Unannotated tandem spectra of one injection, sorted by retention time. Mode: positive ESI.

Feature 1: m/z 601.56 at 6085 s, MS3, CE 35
HIGH (>25%) at m/z 247.356	263.266	265.258	319.288	527.632.
MID (5-25%) at m/z 177.102	178.826	195.285	199.279	213.167	221.143	245.282	249.242	301.495	303.284	321.314	323.619	337.168	339.287	509.295	509.935	545.539.

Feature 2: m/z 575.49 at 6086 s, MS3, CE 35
HIGH (>25%) at m/z 239.045	263.226	319.293	501.559.
MID (5-25%) at m/z 165.100	173.217	175.260	177.298	189.120	199.095	213.205	221.325	245.208	259.340	265.128	301.439	313.260	335.277.
LOW (<5%) at m/z 195.029	231.164	247.540	431.523.

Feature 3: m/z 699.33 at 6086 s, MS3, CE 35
HIGH (>25%) at m/z 373.405	416.885	461.089	505.559	549.794	595.358	611.284.
MID (5-25%) at m/z 207.852	512.379	573.144.

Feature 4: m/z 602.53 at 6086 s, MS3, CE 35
HIGH (>25%) at m/z 245.140	263.239	265.364	266.200	319.317	321.396	322.315	527.551.
MID (5-25%) at m/z 175.050	189.183	205.530	241.374	247.439	264.149	314.206	340.347	384.989	403.785	509.686	510.582	528.731	545.513.

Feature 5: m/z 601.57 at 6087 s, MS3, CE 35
HIGH (>25%) at m/z 175.287	189.060	249.210	265.303	319.538	553.708.
MID (5-25%) at m/z 184.070	221.121	237.433	241.245	247.548	263.181	277.011	301.342	321.527	337.270	339.097	489.689	509.420	510.036	527.523	545.302.

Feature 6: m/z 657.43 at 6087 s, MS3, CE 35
HIGH (>25%) at m/z 252.786	474.316	598.335.
MID (5-25%) at m/z 183.929	250.193	360.655	369.293	598.990	629.320	639.614.
LOW (<5%) at m/z 457.224	607.421.

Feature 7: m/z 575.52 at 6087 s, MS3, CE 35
HIGH (>25%) at m/z 239.143	245.248	263.282	319.243	501.504.
MID (5-25%) at m/z 163.166	172.728	177.195	189.135	199.181	213.155	217.229	221.121	235.350	265.325	283.225	301.418	313.345	319.866	385.462	483.680	519.467.

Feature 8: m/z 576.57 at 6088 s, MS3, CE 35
HIGH (>25%) at m/z 239.233	263.227	264.345	319.341	501.471.
MID (5-25%) at m/z 163.250	165.268	171.012	177.974	221.243	223.091	245.412	274.261	279.552	301.285	313.318	320.511	335.279	361.607	363.460	502.545	519.333.

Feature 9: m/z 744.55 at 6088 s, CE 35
HIGH (>25%) at m/z 603.575.
MID (5-25%) at m/z 601.574	602.603	727.395.
LOW (<5%) at m/z 488.960.

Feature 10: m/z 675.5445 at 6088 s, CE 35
HIGH (>25%) at m/z 657.548	658.481.
MID (5-25%) at m/z 215.120	271.064	293.309	330.917	421.230	440.172	531.542	565.732	566.631	585.830	587.349	588.396	598.917	599.648	603.452	627.524	640.331.
LOW (<5%) at m/z 419.482	561.166	591.654.

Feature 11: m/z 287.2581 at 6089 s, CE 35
HIGH (>25%) at m/z 269.041.
MID (5-25%) at m/z 133.065	188.995	215.029	225.272	269.823.
LOW (<5%) at m/z 201.022	230.137	241.158	243.173	251.204	272.213.

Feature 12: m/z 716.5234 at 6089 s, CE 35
HIGH (>25%) at m/z 576.554	577.547.
MID (5-25%) at m/z 575.763.
LOW (<5%) at m/z 700.953.

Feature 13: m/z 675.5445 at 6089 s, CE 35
HIGH (>25%) at m/z 589.552	658.485	659.583.
MID (5-25%) at m/z 243.262	248.929	325.291	331.391	407.001	449.657	466.540	545.135	606.430.
LOW (<5%) at m/z 227.136	323.207	355.220	381.682	442.086	457.425	493.440	494.485	505.365	660.786.

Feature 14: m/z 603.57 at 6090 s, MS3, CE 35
HIGH (>25%) at m/z 175.208	247.195	251.105	264.626	339.069	511.565.
MID (5-25%) at m/z 174.212	188.904	205.515	246.449	417.576	529.603.

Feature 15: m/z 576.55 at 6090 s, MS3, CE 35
HIGH (>25%) at m/z 175.048	203.206	239.214	240.223	263.313	264.164	319.268	320.412	502.881.
MID (5-25%) at m/z 162.295	163.420	190.326	237.304	245.497	250.317	311.473	314.467	336.214	339.586	358.495	501.602	502.237.

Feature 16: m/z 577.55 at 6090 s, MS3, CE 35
HIGH (>25%) at m/z 176.227	176.969	205.857	239.402	263.230	264.342	265.262	319.292	320.268.
MID (5-25%) at m/z 178.435	222.260	235.022	237.193	247.361	266.229	279.577	313.215	335.357	400.725	502.704	503.651	520.529.

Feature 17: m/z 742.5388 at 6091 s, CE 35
HIGH (>25%) at m/z 602.539	603.555.
MID (5-25%) at m/z 601.521	727.297.
LOW (<5%) at m/z 247.270	355.388	365.150	414.257	431.320	461.411	462.470	481.508	516.561	525.827	571.405	612.570	633.645	640.595	726.230.

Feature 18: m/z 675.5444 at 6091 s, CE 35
HIGH (>25%) at m/z 657.542	658.662.
MID (5-25%) at m/z 507.242	587.572	598.642	675.537.
LOW (<5%) at m/z 199.089	275.305	340.411	372.172	419.394	420.186	425.657	430.815	465.470	499.691	534.650	559.267	559.886	601.576	629.070	659.599.

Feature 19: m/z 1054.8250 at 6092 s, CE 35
HIGH (>25%) at m/z 601.588.
LOW (<5%) at m/z 454.087	737.215	889.806	997.501.

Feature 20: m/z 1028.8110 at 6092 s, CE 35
HIGH (>25%) at m/z 575.607.
LOW (<5%) at m/z 496.193	711.621	887.406	1010.921.

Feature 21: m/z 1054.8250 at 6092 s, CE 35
HIGH (>25%) at m/z 601.521	602.563.
LOW (<5%) at m/z 496.456	881.600	914.507	1037.499.

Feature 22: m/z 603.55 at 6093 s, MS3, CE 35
HIGH (>25%) at m/z 247.144	265.280	320.669	321.582	339.414	417.794.
MID (5-25%) at m/z 245.178	246.177	263.468	264.225	266.460	267.196	319.382	337.534	371.606	393.541	529.764	584.658.
LOW (<5%) at m/z 199.366	336.039.

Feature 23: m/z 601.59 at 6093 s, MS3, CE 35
HIGH (>25%) at m/z 263.281	319.453	509.682	527.541.
MID (5-25%) at m/z 173.102	203.328	212.565	213.445	245.271	259.270	265.170	335.541	397.370	473.643.

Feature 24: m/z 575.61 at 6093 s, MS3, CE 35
HIGH (>25%) at m/z 187.223	203.436	213.305	239.108	263.214	319.273	361.635	465.722	474.221.
MID (5-25%) at m/z 175.440	177.097	215.220	245.270	257.351	324.042	352.797	501.426.

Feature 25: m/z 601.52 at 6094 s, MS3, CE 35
HIGH (>25%) at m/z 194.720	207.316	246.770	263.344	265.377	323.866	335.351	527.366.
MID (5-25%) at m/z 193.212	201.088	499.176.

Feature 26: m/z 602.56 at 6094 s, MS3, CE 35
HIGH (>25%) at m/z 263.302	265.305	319.268	321.180	509.784.
MID (5-25%) at m/z 175.462	187.233	231.116	246.135	247.239	248.051	249.420	264.609	269.328	420.479	545.594.
LOW (<5%) at m/z 322.373	399.450	583.558.

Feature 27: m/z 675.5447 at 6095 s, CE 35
HIGH (>25%) at m/z 657.394	658.533.
MID (5-25%) at m/z 532.603	587.820	598.460.
LOW (<5%) at m/z 254.266	259.734	345.256	428.124	434.134	457.269	474.861	477.422	525.333	531.778	543.528	547.901	557.557	599.562	605.059	615.427	625.924.

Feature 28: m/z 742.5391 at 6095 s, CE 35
HIGH (>25%) at m/z 602.752	603.611.
MID (5-25%) at m/z 601.604.
LOW (<5%) at m/z 313.277	320.352	561.877.

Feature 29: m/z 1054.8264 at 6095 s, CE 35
HIGH (>25%) at m/z 601.627.
LOW (<5%) at m/z 736.364	737.289	913.248	1036.685.

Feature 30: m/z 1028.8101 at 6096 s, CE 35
HIGH (>25%) at m/z 575.579.
LOW (<5%) at m/z 467.207	690.906	967.670	1011.094.

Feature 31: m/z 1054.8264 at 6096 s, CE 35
HIGH (>25%) at m/z 601.522	602.623.
LOW (<5%) at m/z 913.729.

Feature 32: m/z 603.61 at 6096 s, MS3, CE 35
HIGH (>25%) at m/z 247.255	264.270	265.501	319.416	320.409	337.451	339.307	529.504.
MID (5-25%) at m/z 187.200	189.312	199.960	210.274	227.269	246.265	266.208	267.485	283.310	318.437	414.349.

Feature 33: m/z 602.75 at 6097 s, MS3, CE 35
HIGH (>25%) at m/z 195.214	264.275	304.430	320.532	321.358	511.289	528.922.
MID (5-25%) at m/z 208.251.

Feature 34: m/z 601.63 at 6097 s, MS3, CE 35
HIGH (>25%) at m/z 263.372	265.400.
MID (5-25%) at m/z 175.306	179.173	193.110	247.412	257.461	275.313	287.189	319.244	321.410	415.477	527.596.

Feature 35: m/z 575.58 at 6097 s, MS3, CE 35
HIGH (>25%) at m/z 221.201	235.048	244.795	249.251	263.334	313.027	332.273	519.519.
MID (5-25%) at m/z 245.624.

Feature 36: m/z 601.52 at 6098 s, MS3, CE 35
HIGH (>25%) at m/z 180.706	193.357	265.294	319.197	411.711	509.766.
MID (5-25%) at m/z 179.113	189.446	199.167	263.279	339.568	545.595.

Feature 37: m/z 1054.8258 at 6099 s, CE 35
HIGH (>25%) at m/z 601.598.
LOW (<5%) at m/z 467.168	644.529	759.632	1010.129	1036.997.

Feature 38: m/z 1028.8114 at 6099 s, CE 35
HIGH (>25%) at m/z 575.588.
LOW (<5%) at m/z 590.961	691.606	887.749	1009.411	1011.290.

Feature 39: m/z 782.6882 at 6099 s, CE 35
HIGH (>25%) at m/z 383.367	462.113	471.546	481.125	522.394	525.616	552.625	633.356	641.744	673.638	765.118.
MID (5-25%) at m/z 343.149	441.364	456.552	466.200	504.564	563.620	579.387	585.462	637.590	678.749	698.675.

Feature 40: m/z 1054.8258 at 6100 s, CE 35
HIGH (>25%) at m/z 601.507	602.627.
LOW (<5%) at m/z 880.861	913.319	914.442.

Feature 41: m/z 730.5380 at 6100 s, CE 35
HIGH (>25%) at m/z 589.488.
MID (5-25%) at m/z 575.565	580.533.
LOW (<5%) at m/z 438.375	521.139	524.562	711.583	713.118.

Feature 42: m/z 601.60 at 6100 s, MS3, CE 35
HIGH (>25%) at m/z 245.326	263.166	265.228	299.573	319.412	527.576.
MID (5-25%) at m/z 185.159	209.300	221.023	231.303	247.374	279.297	339.578	509.647.

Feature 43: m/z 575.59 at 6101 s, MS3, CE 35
HIGH (>25%) at m/z 177.402	263.408	275.080	319.351	359.815	361.099	501.634.
MID (5-25%) at m/z 193.461	211.007	220.947	227.390	483.687	519.752.

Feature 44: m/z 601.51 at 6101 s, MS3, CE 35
HIGH (>25%) at m/z 227.011	247.226	263.238	301.541	405.324.
MID (5-25%) at m/z 245.335	539.794.

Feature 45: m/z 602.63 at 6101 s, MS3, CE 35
HIGH (>25%) at m/z 189.120	233.276	236.934	246.995	265.560	271.083	273.521	320.355	401.413	528.068.

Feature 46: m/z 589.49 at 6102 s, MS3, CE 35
HIGH (>25%) at m/z 175.058	235.293	253.218	263.171	319.430	327.605	476.199	515.377.
MID (5-25%) at m/z 173.164	205.349	213.173	215.453	245.289	251.439	255.369	278.978	282.981	287.328	351.042	375.615	381.728	533.342.

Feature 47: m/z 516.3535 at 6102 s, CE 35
HIGH (>25%) at m/z 499.377.
LOW (<5%) at m/z 411.064	453.178.

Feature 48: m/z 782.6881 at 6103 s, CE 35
HIGH (>25%) at m/z 513.212	515.114	517.685	522.822	524.777	525.407	538.411	543.570	564.567	578.449	579.456	591.380	670.518	678.740	695.568	720.713	723.921	724.835	738.031	764.179	765.571.
MID (5-25%) at m/z 526.727.

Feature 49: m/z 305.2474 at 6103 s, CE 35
HIGH (>25%) at m/z 207.107	221.134	269.299	287.258.
MID (5-25%) at m/z 121.104	135.047	151.061	163.092	171.124	175.052	177.105	189.150	191.145	193.157	203.196	205.200	209.202	223.109	235.185	245.300	249.274	259.267.

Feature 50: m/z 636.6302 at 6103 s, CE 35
HIGH (>25%) at m/z 505.386	618.628.
MID (5-25%) at m/z 217.254	264.297	455.523	466.510	472.298	479.488	549.674	600.833	604.951	619.486.
LOW (<5%) at m/z 363.698	393.782	461.173	463.464	517.868	536.817	548.626	577.332	591.226	608.564.

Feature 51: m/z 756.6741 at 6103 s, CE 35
HIGH (>25%) at m/z 601.587	615.461.
MID (5-25%) at m/z 299.290	339.312	413.707	426.120	450.445	483.289	537.376	547.715	554.399	612.107	634.713	688.389	697.011	707.709	728.576.
LOW (<5%) at m/z 265.250	443.879	528.678	578.641	658.999.

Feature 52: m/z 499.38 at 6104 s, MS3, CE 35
HIGH (>25%) at m/z 229.113	413.224.
MID (5-25%) at m/z 184.968	211.197	271.182	297.309	395.381	463.362.
LOW (<5%) at m/z 203.008	229.721	235.123	253.308	279.314	481.422.

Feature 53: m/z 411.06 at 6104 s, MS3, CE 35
HIGH (>25%) at m/z 351.171	383.260	393.377.
MID (5-25%) at m/z 337.342.

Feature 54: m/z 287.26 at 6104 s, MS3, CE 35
HIGH (>25%) at m/z 269.227.
MID (5-25%) at m/z 171.050	189.169	203.221	259.261.
LOW (<5%) at m/z 98.770	121.015	127.132	131.042	149.174	157.098	161.152	174.925	184.900	187.230	199.202	215.331	227.275	241.184	243.239	245.102	267.269.

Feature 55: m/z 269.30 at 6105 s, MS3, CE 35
HIGH (>25%) at m/z 171.053	185.158	198.968	213.290	227.295	241.093.
MID (5-25%) at m/z 75.099	93.117	116.861	120.838	131.156	136.884	142.981	146.920	157.162	159.205	169.304	173.135	197.138	228.447.
LOW (<5%) at m/z 187.137	211.420.

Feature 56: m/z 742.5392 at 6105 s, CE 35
HIGH (>25%) at m/z 601.547.

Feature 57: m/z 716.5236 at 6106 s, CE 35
HIGH (>25%) at m/z 575.527.
LOW (<5%) at m/z 699.378.

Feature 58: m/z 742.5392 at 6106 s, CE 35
HIGH (>25%) at m/z 602.559.
MID (5-25%) at m/z 601.666.

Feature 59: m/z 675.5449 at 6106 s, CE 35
HIGH (>25%) at m/z 657.508.
MID (5-25%) at m/z 336.259	419.387	559.364	569.638	587.620	598.343	640.254.
LOW (<5%) at m/z 210.019	219.207	314.200	337.398	363.217	379.131	408.733	523.563	533.900	581.317	586.673	616.452	643.284	647.550.

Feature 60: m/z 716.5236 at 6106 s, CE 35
HIGH (>25%) at m/z 575.517.
MID (5-25%) at m/z 576.523.
LOW (<5%) at m/z 699.414.

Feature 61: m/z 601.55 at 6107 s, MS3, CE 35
HIGH (>25%) at m/z 263.268	265.154	319.295	509.577	527.625.
MID (5-25%) at m/z 174.936	181.213	185.089	241.342	243.410	245.288	247.267	261.427	283.520	285.395	301.294	321.427	337.344	339.465	343.320	483.576	583.631.

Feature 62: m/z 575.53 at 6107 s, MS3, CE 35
HIGH (>25%) at m/z 239.171	263.265	319.309.
MID (5-25%) at m/z 163.082	174.904	189.068	191.247	199.055	201.317	221.205	226.952	235.233	245.313	247.366	261.336	265.445	301.225	313.266	361.294	501.659	519.648.
LOW (<5%) at m/z 255.387.

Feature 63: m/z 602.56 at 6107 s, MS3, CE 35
HIGH (>25%) at m/z 264.219	265.357	266.288	319.363	322.530	340.314.
MID (5-25%) at m/z 177.276	178.249	189.298	201.203	245.411	246.626	247.425	263.315	270.264	278.553	291.395	301.273	320.202	339.596	528.373	546.645.

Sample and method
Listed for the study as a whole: food metagenome, blank sample
Acquired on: LTQ-FT (Thermo Fisher Scientific)
This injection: food: Cheeses (processed); organism: food metagenome
Data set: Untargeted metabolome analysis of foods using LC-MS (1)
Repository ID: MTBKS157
